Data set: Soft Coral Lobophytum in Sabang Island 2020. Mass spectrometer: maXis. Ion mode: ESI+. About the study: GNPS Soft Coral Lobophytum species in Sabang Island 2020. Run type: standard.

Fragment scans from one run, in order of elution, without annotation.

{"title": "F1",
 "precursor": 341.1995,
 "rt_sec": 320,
 "ions": [[84.9250, 3], [119.0595, 3], [131.0571, 3], [135.0966, 4], [143.0616, 3], [149.0708, 4], [175.0934, 3], [177.1447, 4], [280.1082, 3], [285.2044, 4], [339.1846, 11], [341.1988, 100]]}

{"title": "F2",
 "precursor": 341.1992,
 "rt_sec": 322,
 "ions": [[86.0650, 3], [109.0355, 4], [121.0729, 3], [144.9724, 3], [145.0825, 4], [157.0780, 5], [158.9032, 4], [169.0801, 3], [188.8980, 3], [211.1280, 4], [220.8918, 3], [220.9184, 3], [227.0520, 3], [240.9812, 4], [252.9299, 3], [339.1832, 40], [341.1991, 100]]}

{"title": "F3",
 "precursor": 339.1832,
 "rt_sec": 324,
 "ions": [[119.0584, 4], [137.0300, 4], [144.9692, 5], [161.1082, 5], [166.9140, 5], [206.9104, 4], [208.9487, 4], [279.1057, 4], [294.9490, 5], [339.1828, 100]]}

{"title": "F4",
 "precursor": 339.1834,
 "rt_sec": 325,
 "ions": [[254.9162, 4], [256.1136, 4], [296.3196, 4], [321.2273, 4], [339.1833, 100]]}

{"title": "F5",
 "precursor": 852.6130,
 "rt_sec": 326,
 "ions": [[71.0494, 6], [85.0671, 6], [113.1051, 6], [158.9393, 5], [172.9995, 9], [183.1918, 11], [338.0348, 7], [339.1927, 8], [341.2008, 12], [407.2883, 6], [425.2950, 16], [428.3362, 5], [644.0072, 7], [665.5952, 6], [667.6021, 100], [668.6053, 79], [669.6056, 8], [676.9016, 6]]}

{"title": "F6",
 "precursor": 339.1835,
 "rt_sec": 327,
 "ions": [[93.0399, 7], [98.9431, 5], [111.0502, 5], [123.0898, 8], [135.9247, 5], [149.1156, 5], [157.0792, 9], [237.0800, 5], [279.1392, 5], [281.0902, 9], [339.1833, 100]]}

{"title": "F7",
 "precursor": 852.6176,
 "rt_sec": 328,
 "ions": [[85.0676, 14], [141.1384, 6], [155.1577, 4], [212.1332, 5], [309.3025, 5], [310.3166, 4], [341.2013, 8], [415.3189, 4], [425.2956, 11], [428.3140, 8], [528.8514, 5], [629.9108, 5], [644.0092, 5], [665.5974, 9], [667.6052, 100], [668.6078, 57], [669.5908, 7], [740.7419, 5]]}

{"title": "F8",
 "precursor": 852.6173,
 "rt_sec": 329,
 "ions": [[134.0788, 6], [140.0435, 4], [155.1558, 6], [183.1934, 5], [187.1277, 5], [197.2126, 4], [211.2226, 5], [226.9281, 5], [253.2751, 5], [309.3001, 5], [325.2755, 5], [339.1800, 6], [341.1984, 7], [341.2722, 4], [342.2010, 4], [373.1911, 6], [399.2026, 12], [428.3016, 4], [481.2288, 5], [644.0170, 11], [665.5930, 4], [667.6042, 100], [668.6092, 47], [669.6065, 17]]}

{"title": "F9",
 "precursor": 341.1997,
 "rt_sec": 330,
 "ions": [[81.0336, 4], [169.0805, 6], [175.0923, 4], [183.0963, 5], [184.1002, 4], [188.8959, 6], [189.1091, 4], [199.1267, 10], [241.0505, 4], [250.9285, 4], [252.9322, 5], [267.1936, 7], [285.2047, 4], [339.1812, 16], [341.1973, 100]]}

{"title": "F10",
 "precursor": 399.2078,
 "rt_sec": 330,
 "ions": [[169.0615, 4], [194.9152, 4], [228.8893, 3], [294.9503, 4], [296.9589, 4], [298.8907, 4], [339.1842, 22], [340.1879, 4], [341.1991, 24], [342.1967, 4], [399.2076, 100]]}

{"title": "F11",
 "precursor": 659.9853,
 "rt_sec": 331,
 "ions": [[177.0707, 6], [335.0100, 6], [339.1808, 15], [341.1992, 100], [342.2018, 29], [343.2134, 24], [344.2105, 6], [355.1824, 9], [355.2166, 11], [357.1956, 9], [373.2322, 6]]}

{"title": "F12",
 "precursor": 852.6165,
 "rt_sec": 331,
 "ions": [[80.9131, 6], [85.0682, 8], [98.9555, 5], [113.1020, 6], [141.1388, 8], [175.1236, 6], [226.9328, 5], [253.2751, 6], [325.2038, 6], [341.1952, 7], [351.0190, 5], [366.8707, 5], [425.2937, 8], [428.3085, 11], [644.0090, 5], [665.5949, 10], [667.6011, 100], [668.6042, 59], [669.6105, 17], [686.6880, 7]]}

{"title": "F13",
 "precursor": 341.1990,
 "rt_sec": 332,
 "ions": [[80.9138, 4], [83.0153, 5], [83.0527, 4], [95.0187, 4], [95.0541, 5], [98.9550, 5], [149.1084, 3], [157.0796, 3], [158.0849, 4], [172.0165, 4], [197.1146, 4], [218.8960, 3], [224.9232, 4], [254.9174, 4], [267.1960, 4], [339.1871, 13], [341.1979, 100]]}

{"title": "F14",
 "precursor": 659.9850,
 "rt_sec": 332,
 "ions": [[158.9386, 4], [235.1164, 4], [262.9144, 5], [320.8669, 6], [324.8920, 4], [339.1867, 7], [340.1822, 6], [341.1620, 4], [341.1997, 100], [342.2019, 28], [343.1768, 4], [343.2154, 17], [345.1972, 4], [355.1781, 5], [357.1963, 6], [359.2148, 5], [388.8616, 4], [454.8329, 6]]}

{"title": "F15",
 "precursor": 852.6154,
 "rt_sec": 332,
 "ions": [[85.0655, 7], [127.1222, 8], [136.0193, 6], [155.1548, 9], [169.1723, 7], [183.1905, 5], [197.2066, 5], [216.9071, 4], [229.0900, 5], [309.3066, 5], [327.3167, 6], [341.1990, 12], [357.1964, 5], [369.2073, 5], [399.2143, 5], [407.2799, 6], [425.2923, 4], [437.1814, 6], [512.3440, 4], [644.0087, 9], [665.5633, 5], [666.5908, 6], [667.6029, 100], [668.6058, 64], [669.6069, 18], [670.6162, 9], [698.7112, 5], [721.3828, 5], [745.8275, 5]]}

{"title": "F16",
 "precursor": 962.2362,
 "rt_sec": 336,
 "ions": [[339.1839, 10], [341.1989, 100], [342.2025, 24], [343.2025, 3], [357.1938, 2], [359.2128, 3], [644.0107, 15], [645.0091, 3]]}

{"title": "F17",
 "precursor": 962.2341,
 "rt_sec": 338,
 "ions": [[339.1855, 8], [340.1866, 2], [341.1993, 100], [342.2031, 24], [343.2077, 8], [641.3688, 3], [644.0106, 16], [645.0185, 2]]}

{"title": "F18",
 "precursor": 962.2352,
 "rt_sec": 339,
 "ions": [[90.9427, 4], [108.9974, 2], [226.9322, 2], [339.1858, 29], [340.1829, 5], [341.1998, 100], [342.2022, 22], [343.2223, 4], [357.1911, 7], [644.0106, 34], [645.0105, 4], [668.8265, 3], [711.3024, 2], [746.7679, 3], [761.7009, 2], [863.0614, 2]]}

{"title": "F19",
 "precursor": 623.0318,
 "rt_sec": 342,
 "ions": [[287.9355, 4], [289.9299, 4], [290.9156, 4], [291.9277, 3], [329.9480, 3], [331.9435, 8], [351.9518, 6], [353.9473, 4], [393.9631, 15], [395.9595, 4], [413.9707, 11], [415.9655, 10], [455.9838, 14], [457.9781, 5], [475.9902, 17], [477.9850, 32], [478.9853, 4], [540.0040, 78], [541.0070, 10], [558.0150, 26], [623.0322, 100]]}

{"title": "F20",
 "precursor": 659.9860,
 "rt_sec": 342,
 "ions": [[300.8991, 5], [339.1862, 12], [341.1981, 100], [342.2028, 21], [344.2160, 5], [345.1978, 7], [350.8745, 5], [355.2156, 13], [357.1934, 19], [454.8430, 5], [469.4234, 5]]}

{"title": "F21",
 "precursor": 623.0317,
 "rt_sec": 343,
 "ions": [[287.9355, 4], [289.9302, 5], [331.9438, 9], [351.9517, 7], [393.9645, 19], [413.9695, 11], [415.9670, 12], [455.9832, 14], [457.9799, 4], [475.9893, 16], [477.9868, 31], [540.0043, 77], [541.0078, 10], [558.0160, 25], [559.0195, 4], [623.0323, 100]]}

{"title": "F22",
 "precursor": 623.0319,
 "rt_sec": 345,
 "ions": [[289.9310, 6], [290.9124, 3], [329.9503, 4], [331.9439, 8], [351.9517, 6], [353.9457, 3], [373.9563, 3], [393.9636, 17], [395.9597, 4], [413.9716, 11], [415.9658, 12], [455.9830, 16], [457.9784, 5], [475.9899, 20], [477.9857, 30], [540.0042, 79], [541.0074, 10], [558.0156, 25], [623.0318, 100]]}

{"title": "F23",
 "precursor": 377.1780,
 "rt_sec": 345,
 "ions": [[81.0356, 6], [105.0405, 8], [107.0553, 10], [109.0339, 6], [131.0589, 12], [133.0748, 5], [135.0562, 9], [135.0904, 8], [145.0791, 6], [146.0842, 6], [149.0712, 9], [149.1081, 7], [159.0926, 13], [161.0735, 12], [161.1087, 11], [171.0957, 8], [183.0978, 7], [185.0742, 5], [189.1066, 7], [193.0988, 5], [197.1111, 6], [199.1330, 6], [206.9117, 6], [213.1449, 5], [215.1320, 10], [225.1474, 8], [242.1450, 5], [255.1919, 8], [257.1726, 5], [283.1995, 5], [301.2029, 6], [339.1848, 12], [341.1995, 100], [342.2010, 16], [375.2087, 6], [375.2682, 9]]}

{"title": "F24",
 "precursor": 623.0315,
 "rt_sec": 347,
 "ions": [[289.9302, 5], [331.9435, 9], [351.9521, 6], [353.9468, 4], [393.9628, 17], [395.9593, 3], [413.9706, 10], [415.9662, 10], [455.9836, 15], [457.9794, 4], [475.9892, 17], [477.9856, 28], [540.0038, 77], [541.0059, 9], [558.0150, 23], [623.0319, 100]]}

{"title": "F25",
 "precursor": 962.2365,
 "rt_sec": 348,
 "ions": [[124.0558, 5], [158.9394, 4], [183.0287, 5], [226.9371, 6], [317.2003, 4], [339.1839, 31], [340.1880, 21], [340.2578, 4], [341.1977, 100], [342.1979, 25], [343.2086, 4], [357.2017, 12], [358.2012, 7], [644.0112, 62], [645.0105, 6], [688.8891, 5]]}

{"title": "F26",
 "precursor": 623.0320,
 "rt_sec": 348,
 "ions": [[154.9865, 4], [252.9726, 4], [269.9251, 4], [289.9316, 6], [290.9179, 4], [291.9258, 4], [329.9475, 4], [331.9448, 9], [351.9515, 7], [353.9474, 4], [393.9641, 18], [413.9702, 12], [415.9661, 13], [455.9832, 15], [457.9790, 6], [475.9897, 17], [477.9857, 32], [478.9851, 4], [540.0041, 80], [541.0067, 11], [558.0151, 28], [559.0157, 4], [623.0317, 100]]}

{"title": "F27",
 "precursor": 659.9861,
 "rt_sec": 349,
 "ions": [[193.0657, 3], [310.8418, 3], [339.1832, 8], [340.1985, 3], [341.2001, 100], [342.2023, 34], [343.2126, 11], [345.1613, 3], [352.8700, 2], [355.2152, 4], [357.2027, 4], [359.1690, 2], [379.1679, 2], [458.8604, 2], [472.8615, 3]]}

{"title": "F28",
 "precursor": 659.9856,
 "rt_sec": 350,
 "ions": [[90.9446, 4], [216.9030, 3], [333.9714, 3], [335.1228, 3], [339.1860, 7], [341.1995, 100], [342.1994, 29], [343.1824, 5], [343.2130, 16], [344.2240, 3], [345.1507, 3], [347.2090, 3], [355.2097, 5], [357.2090, 3], [387.1708, 3], [454.8597, 3]]}

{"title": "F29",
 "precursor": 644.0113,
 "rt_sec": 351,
 "ions": [[157.0985, 5], [194.9838, 6], [216.1241, 5], [265.2539, 5], [274.9524, 6], [311.1393, 5], [325.2009, 9], [326.2100, 13], [327.2197, 26], [329.1997, 8], [339.1872, 9], [340.8766, 5], [341.1981, 100], [342.2002, 28], [343.2053, 8], [361.1327, 5], [502.4919, 6], [503.5236, 5], [520.5023, 9], [601.2985, 15], [644.0125, 45]]}

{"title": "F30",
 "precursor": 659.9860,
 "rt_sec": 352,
 "ions": [[184.0542, 4], [199.1301, 5], [318.8569, 4], [339.1844, 7], [341.1985, 100], [342.2041, 21], [343.2101, 17], [344.1818, 4], [357.1960, 8], [452.8304, 4], [559.0576, 4], [597.3583, 4], [598.3477, 4], [658.4356, 4]]}

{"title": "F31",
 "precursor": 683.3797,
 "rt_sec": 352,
 "ions": [[563.3292, 11], [564.3382, 3], [623.3553, 100], [624.3592, 39], [625.3658, 8], [683.3786, 45]]}

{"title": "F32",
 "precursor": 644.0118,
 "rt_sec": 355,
 "ions": [[109.0717, 4], [140.0425, 5], [181.0613, 5], [226.9353, 4], [264.2527, 10], [323.1928, 5], [324.8927, 5], [325.2014, 18], [326.2130, 4], [327.1713, 4], [330.9509, 4], [339.1811, 10], [341.1989, 100], [342.2050, 20], [343.2071, 6], [399.0118, 4], [449.8561, 4], [454.8485, 4], [464.8210, 4], [502.4964, 5], [520.5033, 4], [644.0137, 34]]}

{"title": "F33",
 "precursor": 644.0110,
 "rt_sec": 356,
 "ions": [[197.0581, 5], [251.1111, 5], [264.2509, 5], [323.1439, 6], [325.2086, 17], [326.2098, 11], [327.1791, 11], [327.2213, 20], [328.1368, 6], [328.2224, 8], [339.1783, 8], [341.1617, 5], [341.1987, 100], [342.2030, 35], [343.2063, 7], [370.8576, 5], [500.4855, 6], [502.4904, 6], [503.4983, 10], [520.5026, 13], [521.5112, 8], [644.0078, 34]]}

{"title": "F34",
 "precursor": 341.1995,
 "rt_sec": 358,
 "ions": [[131.0546, 5], [144.9670, 6], [145.0722, 7], [155.0610, 5], [161.0702, 7], [162.9807, 6], [173.1113, 7], [188.8985, 8], [216.0130, 5], [285.2135, 7], [339.1836, 16], [341.1987, 100]]}

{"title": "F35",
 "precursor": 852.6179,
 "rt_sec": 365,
 "ions": [[86.0732, 4], [99.0833, 4], [113.1020, 6], [127.1209, 5], [141.1417, 4], [188.9966, 4], [235.1181, 5], [253.2737, 5], [262.9032, 4], [276.1397, 4], [305.1225, 5], [309.3058, 4], [313.0703, 4], [323.2537, 4], [341.1874, 4], [398.9026, 4], [425.2900, 5], [428.3118, 16], [429.3112, 7], [452.8410, 4], [665.5847, 5], [666.5802, 6], [667.6018, 100], [668.6067, 71], [669.6039, 13], [726.6819, 4]]}

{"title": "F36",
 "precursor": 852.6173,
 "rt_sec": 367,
 "ions": [[85.0659, 7], [99.0861, 4], [106.0190, 3], [109.0603, 3], [113.1032, 9], [141.1401, 8], [147.0909, 4], [267.0981, 3], [327.1456, 3], [338.1986, 3], [372.9401, 3], [394.9533, 3], [418.7565, 3], [428.3122, 3], [429.3121, 6], [451.8693, 3], [566.3281, 3], [665.5897, 5], [666.5879, 3], [667.6041, 100], [668.6076, 53], [669.6115, 16]]}

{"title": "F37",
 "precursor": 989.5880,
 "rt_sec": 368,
 "ions": [[197.1090, 3], [226.9357, 3], [280.1508, 3], [282.1686, 10], [310.1717, 4], [339.1950, 4], [367.2259, 13], [381.2068, 4], [391.1914, 4], [424.2650, 3], [427.2290, 3], [466.2593, 13], [467.2643, 6], [478.2667, 5], [495.2944, 9], [496.2875, 5], [525.3277, 3], [551.3179, 38], [552.3214, 15], [553.3201, 5], [578.3373, 3], [622.3942, 4], [623.3469, 8], [644.0110, 4], [750.4598, 3], [764.4329, 26], [765.4377, 7], [774.4530, 100], [775.4579, 51], [776.4636, 11], [822.4931, 3], [863.4974, 11], [864.4977, 4], [865.5020, 3], [948.5592, 32], [949.5627, 19]]}

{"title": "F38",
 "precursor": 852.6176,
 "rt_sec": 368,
 "ions": [[85.0691, 7], [95.0560, 3], [113.1050, 5], [133.0743, 4], [141.1395, 5], [197.2054, 6], [201.1462, 5], [253.2741, 5], [339.1806, 3], [388.8623, 3], [415.3191, 5], [425.3039, 6], [428.3112, 10], [437.1905, 5], [566.8986, 4], [665.5795, 6], [666.5910, 5], [667.6010, 100], [668.6085, 51], [669.6096, 15]]}

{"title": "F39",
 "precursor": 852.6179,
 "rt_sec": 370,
 "ions": [[71.0496, 5], [85.0678, 7], [99.0841, 3], [100.0880, 3], [105.0392, 3], [106.0186, 4], [113.1059, 4], [127.1222, 3], [141.1373, 3], [155.1521, 3], [158.9371, 3], [253.1231, 3], [341.1977, 7], [341.2706, 3], [342.2121, 3], [407.2876, 3], [425.2950, 3], [428.3076, 8], [429.3144, 3], [665.5875, 9], [667.6039, 100], [668.6072, 33], [669.6085, 11], [670.7717, 3]]}

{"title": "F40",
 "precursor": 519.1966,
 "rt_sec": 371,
 "ions": [[289.0950, 1], [371.1751, 19], [372.1783, 4], [373.1837, 1], [519.1964, 100]]}
